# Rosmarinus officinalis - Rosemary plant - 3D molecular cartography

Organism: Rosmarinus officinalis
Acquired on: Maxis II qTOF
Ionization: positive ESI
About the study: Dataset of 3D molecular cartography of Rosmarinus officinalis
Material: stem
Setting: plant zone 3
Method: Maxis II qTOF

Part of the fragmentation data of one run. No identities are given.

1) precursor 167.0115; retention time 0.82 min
pico 84.9606 intens. 100
pico 96.9973 intens. 15
pico 125.9883 intens. 35
pico 143.9990 intens. 40
pico 146.0711 intens. 13
pico 149.0219 intens. 10
pico 153.0014 intens. 15
pico 162.0006 intens. 22

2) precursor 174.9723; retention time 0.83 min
pico 89.9600 intens. 11
pico 156.1354 intens. 8
pico 156.9637 intens. 7
pico 174.9746 intens. 100

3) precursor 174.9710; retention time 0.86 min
pico 113.9644 intens. 62
pico 133.9293 intens. 100
pico 142.9570 intens. 83
pico 152.0388 intens. 83
pico 156.9559 intens. 95

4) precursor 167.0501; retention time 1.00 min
pico 84.9593 intens. 24
pico 111.9657 intens. 26
pico 121.1062 intens. 28
pico 125.9825 intens. 51
pico 143.9977 intens. 100
pico 156.9685 intens. 16

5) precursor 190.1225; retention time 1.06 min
pico 110.1055 intens. 51
pico 148.9345 intens. 100
pico 150.5181 intens. 94

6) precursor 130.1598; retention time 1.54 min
pico 98.5127 intens. 10
pico 102.0100 intens. 8
pico 104.4946 intens. 7
pico 109.5244 intens. 15
pico 119.5123 intens. 9
pico 127.5338 intens. 2
pico 130.1596 intens. 100

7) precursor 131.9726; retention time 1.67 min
pico 90.9487 intens. 24
pico 99.0817 intens. 15
pico 113.9630 intens. 100
pico 121.0340 intens. 25
pico 130.0469 intens. 24

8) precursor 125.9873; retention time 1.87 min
pico 84.9586 intens. 100
pico 84.9813 intens. 30
pico 89.9373 intens. 33
pico 101.0225 intens. 4
pico 102.9748 intens. 42
pico 115.0282 intens. 29
pico 122.9950 intens. 12

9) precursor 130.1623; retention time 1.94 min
pico 97.0188 intens. 10
pico 110.0263 intens. 11
pico 130.1590 intens. 100

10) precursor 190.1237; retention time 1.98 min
pico 107.9280 intens. 33
pico 149.9428 intens. 94
pico 173.0464 intens. 100

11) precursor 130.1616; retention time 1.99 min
pico 85.0398 intens. 90
pico 94.2136 intens. 100
pico 95.2430 intens. 35
pico 95.4002 intens. 21

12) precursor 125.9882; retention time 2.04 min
pico 84.9606 intens. 100

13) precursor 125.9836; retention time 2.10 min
pico 84.9577 intens. 100
pico 85.3867 intens. 5
pico 85.5429 intens. 4
pico 89.2391 intens. 3
pico 102.9698 intens. 10
pico 103.5213 intens. 16

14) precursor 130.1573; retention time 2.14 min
pico 89.0195 intens. 12
pico 96.0109 intens. 12
pico 116.0045 intens. 15
pico 130.1608 intens. 100

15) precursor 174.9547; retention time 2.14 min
pico 119.0843 intens. 100
pico 133.9247 intens. 69
pico 151.9310 intens. 100
pico 172.9655 intens. 66

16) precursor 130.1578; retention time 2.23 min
pico 99.5117 intens. 26
pico 111.9700 intens. 20
pico 115.5256 intens. 5
pico 118.9675 intens. 21
pico 130.1582 intens. 100

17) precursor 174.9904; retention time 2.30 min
pico 92.9005 intens. 49
pico 133.9250 intens. 43
pico 143.9072 intens. 25
pico 151.9386 intens. 66
pico 154.1076 intens. 23
pico 156.9605 intens. 100

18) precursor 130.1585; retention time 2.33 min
pico 88.9463 intens. 6
pico 111.9698 intens. 15
pico 130.1577 intens. 100

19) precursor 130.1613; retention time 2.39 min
pico 89.3876 intens. 22
pico 90.3922 intens. 5
pico 97.7917 intens. 7
pico 98.5127 intens. 100
pico 99.9483 intens. 28
pico 110.0179 intens. 30

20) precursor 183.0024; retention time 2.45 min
pico 74.9405 intens. 11
pico 89.9371 intens. 12
pico 97.9675 intens. 47
pico 113.9587 intens. 16
pico 130.9668 intens. 34
pico 140.9648 intens. 16
pico 141.9568 intens. 100
pico 154.0948 intens. 11
pico 159.9695 intens. 83
pico 180.9753 intens. 15

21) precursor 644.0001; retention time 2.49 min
pico 380.4615 intens. 100
pico 641.1312 intens. 27

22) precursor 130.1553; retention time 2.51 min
pico 82.1573 intens. 4
pico 98.4989 intens. 10
pico 98.5245 intens. 10
pico 98.6805 intens. 8
pico 106.2065 intens. 10
pico 111.9678 intens. 9
pico 118.5666 intens. 15
pico 119.4123 intens. 13
pico 128.0146 intens. 12
pico 130.1592 intens. 100

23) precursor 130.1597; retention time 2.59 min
pico 98.5130 intens. 4
pico 111.9703 intens. 10
pico 117.6401 intens. 16
pico 130.1588 intens. 100

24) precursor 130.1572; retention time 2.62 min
pico 72.9357 intens. 13
pico 90.9679 intens. 6
pico 110.0182 intens. 31
pico 110.1183 intens. 3
pico 111.9681 intens. 15
pico 117.0220 intens. 16
pico 130.1566 intens. 100

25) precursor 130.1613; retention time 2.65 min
pico 74.0998 intens. 8
pico 95.0861 intens. 10
pico 96.9973 intens. 11
pico 111.9658 intens. 3
pico 128.0574 intens. 11
pico 130.1595 intens. 100

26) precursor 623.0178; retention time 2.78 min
pico 251.9578 intens. 15
pico 331.9499 intens. 24
pico 623.0258 intens. 100

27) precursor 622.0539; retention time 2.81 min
pico 227.9006 intens. 61
pico 267.9402 intens. 54
pico 289.9391 intens. 45
pico 393.9810 intens. 54
pico 411.9774 intens. 40
pico 413.9714 intens. 86
pico 455.9850 intens. 69
pico 540.0008 intens. 47
pico 541.0165 intens. 100
pico 558.0378 intens. 41

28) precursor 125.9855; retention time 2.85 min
pico 71.9508 intens. 15
pico 79.9238 intens. 22
pico 84.9600 intens. 100

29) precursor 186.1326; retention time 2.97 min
pico 127.0937 intens. 49
pico 140.9959 intens. 31
pico 145.1044 intens. 23
pico 163.1136 intens. 100
pico 181.1274 intens. 50

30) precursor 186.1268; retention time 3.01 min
pico 120.0322 intens. 6
pico 127.0940 intens. 14
pico 163.1125 intens. 100
pico 170.9583 intens. 18
pico 180.9570 intens. 11
pico 186.1264 intens. 22

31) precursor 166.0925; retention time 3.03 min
pico 83.0245 intens. 84
pico 84.9593 intens. 42
pico 97.9924 intens. 88
pico 106.0386 intens. 66
pico 124.0918 intens. 100
pico 125.0694 intens. 97
pico 133.9295 intens. 73
pico 138.0302 intens. 85
pico 143.9954 intens. 67
pico 151.9336 intens. 66

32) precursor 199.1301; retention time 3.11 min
pico 170.9655 intens. 27
pico 175.9697 intens. 17
pico 187.9960 intens. 16
pico 199.1292 intens. 100

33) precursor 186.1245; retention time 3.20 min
pico 75.0266 intens. 16
pico 97.0480 intens. 14
pico 135.0821 intens. 12
pico 143.9785 intens. 19
pico 151.0012 intens. 27
pico 159.0048 intens. 16
pico 163.1130 intens. 100
pico 180.9861 intens. 18
pico 181.1252 intens. 13

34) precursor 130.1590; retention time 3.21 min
pico 79.5581 intens. 10
pico 130.1593 intens. 100

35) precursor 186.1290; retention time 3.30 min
pico 75.0251 intens. 11
pico 125.1074 intens. 11
pico 127.0897 intens. 27
pico 145.1093 intens. 11
pico 146.0688 intens. 3
pico 147.0821 intens. 16
pico 163.0033 intens. 11
pico 163.1138 intens. 100
pico 181.1252 intens. 51

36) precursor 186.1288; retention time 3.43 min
pico 99.0640 intens. 7
pico 112.0563 intens. 5
pico 127.0987 intens. 10
pico 145.1048 intens. 17
pico 145.1213 intens. 12
pico 163.0033 intens. 7
pico 163.1147 intens. 100
pico 181.1268 intens. 17
pico 181.1953 intens. 2
pico 186.1266 intens. 15

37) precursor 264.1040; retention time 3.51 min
pico 264.1048 intens. 100
pico 264.1371 intens. 100

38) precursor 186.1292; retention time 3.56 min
pico 75.0887 intens. 16
pico 99.0619 intens. 16
pico 117.0689 intens. 15
pico 145.1043 intens. 12
pico 163.1123 intens. 100
pico 181.1236 intens. 71
pico 181.9530 intens. 13
pico 186.1322 intens. 57

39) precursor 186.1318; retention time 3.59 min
pico 107.0502 intens. 11
pico 127.0918 intens. 8
pico 163.1120 intens. 100
pico 163.1503 intens. 8
pico 169.0842 intens. 7
pico 171.0779 intens. 7
pico 171.9370 intens. 7
pico 181.0131 intens. 7
pico 181.1262 intens. 37
pico 186.1279 intens. 7

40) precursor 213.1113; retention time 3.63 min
pico 83.0190 intens. 24
pico 113.0644 intens. 19
pico 115.1284 intens. 15
pico 149.9431 intens. 16
pico 185.0122 intens. 20
pico 213.1104 intens. 100

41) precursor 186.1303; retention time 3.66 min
pico 127.0940 intens. 6
pico 145.0517 intens. 11
pico 145.1020 intens. 18
pico 162.9929 intens. 8
pico 163.1141 intens. 100
pico 166.0066 intens. 6
pico 181.1229 intens. 43
pico 181.1468 intens. 3
pico 182.1623 intens. 12
pico 186.1302 intens. 58

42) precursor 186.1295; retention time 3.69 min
pico 75.0268 intens. 7
pico 85.0474 intens. 9
pico 127.0903 intens. 18
pico 135.0640 intens. 7
pico 145.1034 intens. 24
pico 162.9805 intens. 8
pico 163.1148 intens. 100
pico 174.9797 intens. 6
pico 181.1258 intens. 11
pico 186.1314 intens. 16

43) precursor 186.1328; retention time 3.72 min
pico 83.0916 intens. 7
pico 93.0405 intens. 6
pico 113.0307 intens. 9
pico 115.9512 intens. 9
pico 127.0942 intens. 7
pico 145.1073 intens. 16
pico 163.1165 intens. 100
pico 164.1168 intens. 5
pico 181.1303 intens. 18
pico 186.1321 intens. 19

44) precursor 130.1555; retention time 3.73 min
pico 102.0141 intens. 18
pico 130.1572 intens. 100

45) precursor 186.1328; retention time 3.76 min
pico 97.0464 intens. 13
pico 121.0648 intens. 8
pico 124.0911 intens. 10
pico 127.0988 intens. 10
pico 144.9610 intens. 11
pico 145.1071 intens. 8
pico 163.1157 intens. 100
pico 171.9635 intens. 10
pico 181.1238 intens. 20
pico 186.1295 intens. 16

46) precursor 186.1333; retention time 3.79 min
pico 79.0237 intens. 14
pico 88.0341 intens. 11
pico 93.0368 intens. 11
pico 127.0943 intens. 9
pico 145.1061 intens. 23
pico 163.1133 intens. 100
pico 169.1182 intens. 11
pico 176.0253 intens. 13
pico 181.1243 intens. 62
pico 186.1311 intens. 50

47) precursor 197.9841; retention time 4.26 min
pico 81.9916 intens. 3
pico 105.0359 intens. 22
pico 115.9683 intens. 11
pico 174.9719 intens. 100
pico 192.9841 intens. 20

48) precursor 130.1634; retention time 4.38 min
pico 74.0947 intens. 100

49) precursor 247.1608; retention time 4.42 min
pico 98.0516 intens. 22
pico 124.0887 intens. 100
pico 125.0807 intens. 19
pico 148.0917 intens. 23
pico 168.0392 intens. 13
pico 206.1367 intens. 24
pico 235.8960 intens. 4

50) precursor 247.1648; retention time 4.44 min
pico 124.0872 intens. 100
pico 165.1040 intens. 15
pico 206.1310 intens. 4
pico 245.0827 intens. 14

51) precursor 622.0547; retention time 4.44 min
pico 182.9739 intens. 43
pico 225.9277 intens. 80
pico 242.9245 intens. 46
pico 311.9421 intens. 62
pico 327.9496 intens. 58
pico 329.9507 intens. 56
pico 331.9507 intens. 51
pico 349.9692 intens. 51
pico 477.9772 intens. 44
pico 540.0009 intens. 100

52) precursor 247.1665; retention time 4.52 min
pico 124.0891 intens. 100
pico 148.0842 intens. 16
pico 183.1619 intens. 18
pico 230.1331 intens. 11
pico 247.1643 intens. 23

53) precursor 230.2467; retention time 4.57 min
pico 131.1033 intens. 10
pico 190.1472 intens. 3
pico 230.2473 intens. 100

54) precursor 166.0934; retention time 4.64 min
pico 84.9556 intens. 35
pico 124.0843 intens. 100
pico 125.9782 intens. 5
pico 143.9954 intens. 20

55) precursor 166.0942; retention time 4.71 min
pico 84.9622 intens. 45
pico 124.0910 intens. 26
pico 149.0730 intens. 22
pico 156.9438 intens. 22
pico 166.0968 intens. 100

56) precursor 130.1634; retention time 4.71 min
pico 85.0364 intens. 100

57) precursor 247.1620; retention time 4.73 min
pico 124.0911 intens. 100
pico 148.0875 intens. 26
pico 149.1362 intens. 4
pico 167.0588 intens. 14
pico 204.1124 intens. 10
pico 222.1368 intens. 9
pico 235.9479 intens. 12

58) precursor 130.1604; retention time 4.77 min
pico 96.5144 intens. 18
pico 98.5128 intens. 20
pico 114.0178 intens. 4
pico 130.1583 intens. 100

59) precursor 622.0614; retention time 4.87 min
pico 180.0009 intens. 21
pico 186.9588 intens. 41
pico 245.9358 intens. 26
pico 270.9819 intens. 31
pico 295.8661 intens. 22
pico 295.9174 intens. 28
pico 333.1102 intens. 26
pico 475.9943 intens. 100
pico 538.0228 intens. 28
pico 540.0142 intens. 57

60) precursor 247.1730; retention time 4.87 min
pico 107.0585 intens. 33
pico 124.0874 intens. 100
pico 132.8298 intens. 16
pico 189.1151 intens. 30
